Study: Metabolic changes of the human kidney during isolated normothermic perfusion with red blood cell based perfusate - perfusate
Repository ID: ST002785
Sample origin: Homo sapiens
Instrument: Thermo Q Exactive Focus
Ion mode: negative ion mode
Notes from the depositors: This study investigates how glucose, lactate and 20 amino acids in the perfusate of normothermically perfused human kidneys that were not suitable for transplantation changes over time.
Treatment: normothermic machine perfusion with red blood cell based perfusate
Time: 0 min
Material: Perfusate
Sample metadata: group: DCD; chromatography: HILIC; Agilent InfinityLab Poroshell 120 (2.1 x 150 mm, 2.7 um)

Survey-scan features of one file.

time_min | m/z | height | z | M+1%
11.42 | 142.979 | 7.5e4 | - | -
11.42 | 235.896 | 4.0e4 | - | -
11.42 | 151.040 | 3.5e4 | - | -
11.42 | 237.949 | 3.2e4 | - | -
11.42 | 172.958 | 2.2e5 | - | -
11.42 | 228.004 | 3.8e4 | - | -
11.42 | 349.074 | 3.2e4 | - | -
11.42 | 154.947 | 3.2e4 | - | -
11.43 | 154.062 | 4.3e4 | - | -
11.44 | 368.081 | 1.3e5 | - | -
11.44 | 615.174 | 5.4e4 | - | -
11.44 | 184.994 | 4.4e4 | - | -
11.44 | 247.990 | 6.8e4 | - | -
11.44 | 370.061 | 5.8e4 | - | -
11.44 | 232.979 | 5.3e4 | - | -
11.44 | 308.060 | 4.9e4 | - | -
11.44 | 331.114 | 3.8e4 | - | -
11.44 | 296.038 | 3.6e4 | - | -
11.45 | 210.992 | 7.2e4 | - | -
11.45 | 119.070 | 4.4e4 | - | -
11.45 | 166.015 | 3.2e4 | - | -
11.46 | 110.985 | 8.9e4 | - | -
11.46 | 125.900 | 3.5e4 | - | -
11.47 | 205.072 | 8.1e4 | - | -
11.47 | 427.007 | 3.4e4 | - | -
11.47 | 167.057 | 1.2e5 | - | -
11.47 | 168.050 | 1.0e5 | - | -
11.47 | 159.078 | 4.5e4 | - | -
11.49 | 271.093 | 2.0e5 | 1 | 14
11.49 | 191.056 | 9.0e4 | - | -
11.49 | 225.008 | 4.2e4 | - | -
11.49 | 311.086 | 9.1e4 | - | -
11.49 | 576.189 | 6.4e4 | 1 | 27
11.49 | 195.051 | 5.5e4 | - | -
11.49 | 364.055 | 4.8e4 | - | -
11.49 | 465.010 | 3.1e4 | - | -
11.50 | 119.069 | 4.7e4 | - | -
11.50 | 389.029 | 3.7e4 | - | -
11.50 | 403.076 | 3.5e4 | - | -
11.51 | 156.001 | 2.6e5 | - | -
11.51 | 156.005 | 1.2e5 | - | -
11.51 | 202.035 | 1.0e5 | - | -
11.51 | 125.900 | 3.4e4 | - | -
11.52 | 159.965 | 4.9e4 | - | -
11.52 | 463.012 | 3.1e4 | - | -
11.52 | 284.919 | 3.6e4 | - | -
11.52 | 96.986 | 3.4e4 | - | -
11.53 | 163.025 | 2.5e5 | - | -
11.53 | 386.049 | 6.6e4 | - | -
11.53 | 96.977 | 4.1e4 | - | -
11.53 | 210.910 | 4.0e4 | - | -
11.54 | 177.040 | 2.8e5 | - | -
11.54 | 373.065 | 2.0e5 | 1 | 15
11.54 | 195.906 | 1.9e5 | - | -
11.54 | 178.972 | 1.8e5 | - | -
11.54 | 290.088 | 1.6e5 | - | -
11.54 | 189.088 | 6.5e4 | - | -
11.54 | 216.928 | 4.3e4 | - | -
11.54 | 306.083 | 3.4e4 | - | -
11.54 | 270.878 | 3.0e4 | - | -
11.54 | 98.972 | 1.9e5 | - | -
11.54 | 367.047 | 6.4e4 | - | -
11.54 | 196.902 | 6.0e4 | - | -
11.54 | 176.064 | 5.9e4 | - | -
11.54 | 189.077 | 5.5e4 | - | -
11.54 | 204.015 | 5.4e4 | - | -
11.54 | 159.030 | 5.1e4 | - | -
11.54 | 157.014 | 4.4e4 | - | -
11.54 | 218.030 | 3.5e4 | - | -
11.54 | 448.048 | 3.1e4 | - | -
11.55 | 125.900 | 3.4e4 | - | -
11.56 | 175.024 | 1.9e5 | 1 | 8
11.56 | 371.086 | 8.1e4 | - | -
11.56 | 252.924 | 6.0e4 | - | -
11.56 | 189.004 | 4.1e4 | - | -
11.56 | 370.053 | 3.7e4 | - | -
11.56 | 147.946 | 3.0e4 | - | -
11.56 | 178.951 | 8.6e4 | - | -
11.56 | 272.883 | 5.3e4 | - | -
11.56 | 368.040 | 4.9e4 | - | -
11.56 | 190.036 | 3.6e4 | - | -
11.57 | 254.913 | 1.5e5 | - | -
11.57 | 176.936 | 1.2e5 | - | -
11.57 | 162.041 | 1.0e5 | - | -
11.57 | 246.950 | 8.7e4 | - | -
11.57 | 238.918 | 7.1e4 | - | -
11.57 | 192.911 | 5.8e4 | - | -
11.57 | 258.877 | 4.8e4 | - | -
11.57 | 159.077 | 3.8e4 | - | -
11.57 | 203.019 | 3.7e4 | - | -
11.57 | 431.016 | 3.0e4 | - | -
11.57 | 158.993 | 1.4e5 | - | -
11.57 | 274.872 | 1.3e5 | - | -
11.57 | 294.993 | 9.0e4 | - | -
11.57 | 197.895 | 8.7e4 | - | -
11.57 | 182.997 | 7.8e4 | - | -
11.57 | 142.996 | 6.6e4 | - | -
11.57 | 274.824 | 5.7e4 | - | -
11.57 | 272.826 | 5.6e4 | - | -
11.57 | 232.998 | 4.6e4 | - | -
11.57 | 272.876 | 3.4e4 | - | -
11.58 | 288.949 | 5.8e4 | - | -
11.58 | 181.900 | 5.1e4 | - | -
11.58 | 228.876 | 4.0e4 | - | -
11.58 | 184.985 | 2.9e4 | - | -
11.59 | 389.050 | 6.4e4 | - | -
11.59 | 98.974 | 4.8e4 | - | -
11.59 | 314.889 | 1.7e5 | - | -
11.59 | 386.039 | 7.4e4 | - | -
11.59 | 291.108 | 5.9e4 | - | -
11.59 | 330.911 | 4.2e4 | - | -
11.59 | 203.916 | 3.9e4 | - | -
11.59 | 298.895 | 3.4e4 | - | -
11.60 | 234.933 | 1.4e5 | - | -
11.60 | 314.899 | 1.1e5 | - | -
11.60 | 370.910 | 7.2e4 | - | -
11.60 | 350.049 | 3.4e4 | - | -
11.60 | 229.002 | 3.0e4 | - | -
11.61 | 170.970 | 3.0e4 | - | -
11.62 | 294.915 | 1.1e5 | - | -
11.62 | 202.948 | 8.4e4 | - | -
11.62 | 157.087 | 6.4e4 | - | -
11.62 | 470.879 | 5.2e4 | - | -
11.62 | 222.955 | 3.5e4 | - | -
11.62 | 76.978 | 3.4e4 | - | -
11.63 | 374.969 | 3.7e4 | - | -
11.63 | 111.947 | 3.7e4 | - | -
11.63 | 123.902 | 1.1e5 | - | -
11.63 | 484.025 | 3.5e4 | - | -
11.64 | 153.992 | 5.6e4 | - | -
11.65 | 76.979 | 1.3e5 | - | -
11.65 | 111.000 | 6.9e4 | - | -
11.65 | 306.960 | 6.3e4 | - | -
11.65 | 274.938 | 7.0e4 | - | -
11.66 | 115.003 | 1.1e5 | - | -
11.66 | 202.987 | 9.0e4 | - | -
11.66 | 813.966 | 5.2e4 | - | -
11.66 | 935.893 | 1.0e5 | - | -
11.66 | 403.832 | 9.1e4 | - | -
11.67 | 260.077 | 1.3e5 | - | -
11.67 | 212.912 | 1.6e5 | - | -
11.68 | 201.026 | 1.5e5 | - | -
11.68 | 357.910 | 1.8e5 | - | -
11.68 | 195.935 | 1.6e5 | - | -
11.68 | 751.834 | 1.4e5 | - | -
11.68 | 350.049 | 9.6e4 | - | -
11.68 | 446.027 | 9.2e4 | - | -
11.69 | 626.837 | 2.3e5 | - | -
11.69 | 467.047 | 1.9e5 | - | -
11.69 | 272.887 | 1.7e5 | - | -
11.70 | 450.845 | 1.1e5 | - | -
11.70 | 372.890 | 2.7e5 | - | -
11.70 | 348.865 | 1.2e5 | - | -
11.70 | 270.908 | 1.2e5 | - | -
11.71 | 889.795 | 1.7e5 | - | -
11.72 | 466.863 | 2.8e5 | - | -
11.72 | 819.871 | 1.8e5 | - | -
11.73 | 76.979 | 2.5e5 | - | -
11.73 | 202.988 | 1.9e5 | - | -
11.73 | 879.308 | 1.7e5 | - | -
11.73 | 332.910 | 9.1e4 | - | -
11.73 | 118.998 | 1.1e5 | - | -
11.74 | 724.828 | 2.5e5 | - | -
11.74 | 199.957 | 2.0e5 | - | -
11.74 | 624.859 | 1.7e5 | - | -
11.74 | 943.134 | 1.7e5 | - | -
11.74 | 79.966 | 1.5e5 | - | -
11.74 | 813.356 | 1.1e5 | - | -
11.74 | 86.975 | 2.6e5 | - | -
11.74 | 907.851 | 2.0e5 | - | -
11.74 | 555.843 | 1.2e5 | - | -
11.75 | 791.828 | 2.8e5 | - | -
11.75 | 890.775 | 9.2e4 | - | -
11.76 | 234.975 | 2.4e5 | - | -
11.76 | 121.039 | 2.0e5 | - | -
11.76 | 625.855 | 2.4e5 | - | -
11.76 | 85.029 | 1.3e5 | - | -
11.76 | 467.362 | 1.2e5 | - | -
11.77 | 974.274 | 1.3e5 | - | -
11.77 | 70.419 | 1.2e5 | - | -
11.77 | 704.849 | 2.6e5 | - | -
11.77 | 801.816 | 2.6e5 | - | -
11.77 | 555.343 | 2.4e5 | - | -
11.77 | 568.839 | 2.4e5 | - | -
11.77 | 403.832 | 2.3e5 | - | -
11.77 | 133.050 | 1.0e5 | - | -
11.78 | 995.328 | 2.7e5 | - | -
11.78 | 813.964 | 2.2e5 | - | -
11.78 | 149.009 | 1.6e5 | - | -
11.78 | 467.861 | 1.9e5 | - | -
11.78 | 570.800 | 1.7e5 | - | -
11.78 | 156.001 | 1.5e5 | - | -
11.78 | 908.350 | 1.4e5 | - | -
11.79 | 412.847 | 1.8e5 | - | -
11.79 | 935.892 | 1.4e5 | - | -
11.80 | 205.035 | 2.5e5 | - | -
11.80 | 93.982 | 1.5e5 | - | -
11.81 | 554.844 | 2.7e5 | - | -
11.81 | 714.818 | 2.6e5 | - | -
11.81 | 731.892 | 1.4e5 | - | -
